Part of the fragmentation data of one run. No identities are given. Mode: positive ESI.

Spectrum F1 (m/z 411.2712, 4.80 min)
mass,Abundance
93.068,132
106.990,96
108.889,94
110.968,90
119.085,106
135.052,98
135.082,100
135.119,92
137.100,100
154.973,98
156.089,102
158.073,94
160.112,94
165.023,114
165.097,94
165.128,108
167.106,92
173.068,92
179.034,92
194.150,102
203.128,106
207.144,114
209.102,104
241.140,102
243.080,98
245.155,98
255.175,96
263.053,102
265.140,94
273.107,96
305.201,98
319.198,92
346.222,104
355.182,112
409.256,242
411.269,999

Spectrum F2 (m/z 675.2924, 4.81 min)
mass,Abundance
107.083,181
133.101,159
135.077,129
141.061,142
147.120,188
149.130,140
157.104,146
161.062,138
164.082,125
179.107,166
275.157,160
277.174,114
309.151,199
319.230,144
333.226,135
335.217,450
336.222,166
347.190,122
349.140,999
349.198,217
350.143,258
350.203,122
351.216,122
353.225,192
356.153,114
363.206,140
379.213,288
386.105,159
417.225,138
463.267,157
475.265,112
479.264,166
639.352,125
673.351,153
673.403,120
673.450,129

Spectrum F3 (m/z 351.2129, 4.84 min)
mass,Abundance
93.071,195
95.086,132
97.065,122
97.992,127
107.084,132
109.026,210
113.092,137
120.088,110
127.008,122
137.028,115
139.105,115
145.095,245
147.051,120
147.080,110
179.052,130
185.014,115
187.146,127
188.118,152
189.025,112
193.115,117
197.118,137
199.152,127
201.088,145
212.129,110
215.046,135
215.076,115
271.086,112
279.928,132
280.348,115
290.249,115
332.193,140
333.189,162
333.215,175
349.197,285
349.234,222
351.213,999

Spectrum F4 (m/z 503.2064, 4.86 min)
mass,Abundance
107.052,830
118.037,353
119.084,353
131.051,462
132.055,451
135.042,353
137.059,500
147.045,413
159.041,349
160.052,537
163.041,826
167.070,999
172.091,387
173.063,548
177.057,477
179.072,871
180.079,803
181.085,361
185.060,342
191.071,454
191.090,379
192.079,428
195.058,345
207.074,413
209.064,349
235.075,740
237.091,345
251.067,837
252.072,417
265.125,496
277.129,458
293.118,454
307.136,436
319.194,342
333.214,469
501.302,849

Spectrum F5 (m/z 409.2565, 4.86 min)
mass,Abundance
59.036,82
91.054,88
119.084,80
121.098,95
131.047,91
133.111,110
135.084,113
138.096,82
145.073,80
145.100,88
148.092,82
148.143,102
151.109,80
155.092,82
159.118,164
159.843,115
165.115,100
167.070,95
172.125,102
178.084,86
182.104,95
189.170,91
218.254,84
223.164,99
224.095,86
227.145,197
242.086,84
257.050,86
261.107,86
273.189,88
287.171,88
323.229,100
406.286,84
407.240,91
407.305,84
409.255,999

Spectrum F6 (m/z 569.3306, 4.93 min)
mass,Abundance
97.067,137
101.103,79
123.079,131
135.077,129
171.099,127
175.113,82
177.150,79
186.135,97
211.097,212
217.163,101
227.128,234
233.081,91
237.085,79
245.134,221
261.112,78
275.202,113
277.179,107
279.204,141
331.190,90
359.237,212
363.222,107
365.198,82
373.207,79
375.227,79
381.220,259
382.226,92
385.220,114
402.292,81
409.220,163
410.222,141
465.291,92
566.353,159
566.384,143
567.296,182
567.348,472
569.331,999

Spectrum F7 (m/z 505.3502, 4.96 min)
mass,Abundance
95.088,92
107.088,93
109.105,160
112.089,93
119.084,337
129.094,85
131.095,82
133.072,139
143.084,149
144.100,115
175.107,123
177.093,92
178.109,88
181.126,87
185.152,82
187.097,80
189.163,108
193.123,85
203.109,103
208.070,85
209.150,80
221.134,82
239.100,82
267.155,215
283.095,84
333.176,87
363.218,169
375.223,82
427.281,84
445.291,110
485.302,90
486.297,82
487.342,110
503.300,601
503.318,822
505.344,999

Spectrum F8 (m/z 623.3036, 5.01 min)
mass,Abundance
95.083,79
119.091,99
125.095,101
133.062,85
143.087,66
161.097,103
163.039,67
171.102,84
196.925,69
209.077,300
211.092,80
212.150,77
225.118,83
227.125,127
263.133,69
319.191,76
337.199,90
337.231,69
343.147,67
393.225,77
395.215,74
405.207,84
414.228,67
435.202,368
436.203,143
437.213,246
438.434,67
439.214,70
507.286,82
561.342,72
564.354,80
577.376,74
620.342,87
620.384,132
621.390,286
623.303,999

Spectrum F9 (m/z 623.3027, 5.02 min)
mass,Abundance
89.966,87
97.925,101
121.102,116
123.080,176
159.092,90
159.114,131
171.103,115
177.053,91
209.078,188
211.096,197
227.133,153
236.127,170
237.219,95
249.143,132
254.122,103
276.072,115
303.137,104
332.261,90
336.195,115
353.188,101
367.201,87
435.195,228
435.253,110
437.210,163
449.210,106
453.196,115
460.302,100
466.241,112
467.216,95
505.274,100
603.387,107
605.371,91
620.376,126
621.264,106
621.382,405
623.301,999

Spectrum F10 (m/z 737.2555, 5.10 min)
mass,Abundance
48.031,294
107.085,365
119.087,350
145.102,327
163.159,308
171.101,350
184.076,331
209.118,331
213.106,445
249.145,317
291.151,393
292.133,308
295.157,294
323.139,350
324.156,360
334.211,369
352.210,308
353.231,431
367.206,355
369.225,383
409.250,298
415.254,383
420.253,379
421.238,327
423.231,464
423.257,369
455.212,355
491.282,303
531.374,303
543.196,469
544.201,350
549.377,350
734.477,294
735.366,511
735.433,796
737.260,999

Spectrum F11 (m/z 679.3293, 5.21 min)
mass,Abundance
93.068,120
121.103,132
125.091,96
137.093,117
147.116,105
169.032,96
171.100,135
193.085,111
211.096,121
227.127,96
249.146,115
265.106,106
267.142,102
293.205,112
333.197,130
335.220,487
336.220,124
339.252,232
349.142,111
361.202,102
363.208,127
365.189,196
365.238,162
373.196,99
437.214,151
465.234,132
491.224,199
547.360,105
563.352,103
565.327,124
565.381,111
676.359,127
677.384,265
677.403,193
677.419,250
679.328,999

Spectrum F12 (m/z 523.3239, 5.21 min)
mass,Abundance
63.036,145
105.962,140
109.067,135
116.149,155
121.104,225
128.059,142
142.095,145
149.095,199
151.069,145
151.114,287
161.131,140
163.072,135
171.117,230
193.124,173
209.157,137
211.093,417
215.087,137
219.139,228
225.030,142
245.130,171
263.212,155
267.102,217
296.358,145
321.206,158
333.199,166
349.205,173
351.209,166
354.238,142
365.240,145
369.191,140
387.270,145
477.243,155
505.326,158
520.334,404
521.336,561
523.319,999

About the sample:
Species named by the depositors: Homo sapiens
Instrument: maXis
Preparation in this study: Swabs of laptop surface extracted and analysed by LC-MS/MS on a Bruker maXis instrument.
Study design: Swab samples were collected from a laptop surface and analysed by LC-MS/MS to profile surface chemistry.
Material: laptop surface swab
Setting: laptop surface
Study: laptop v3
Keywords: Laptop
MassIVE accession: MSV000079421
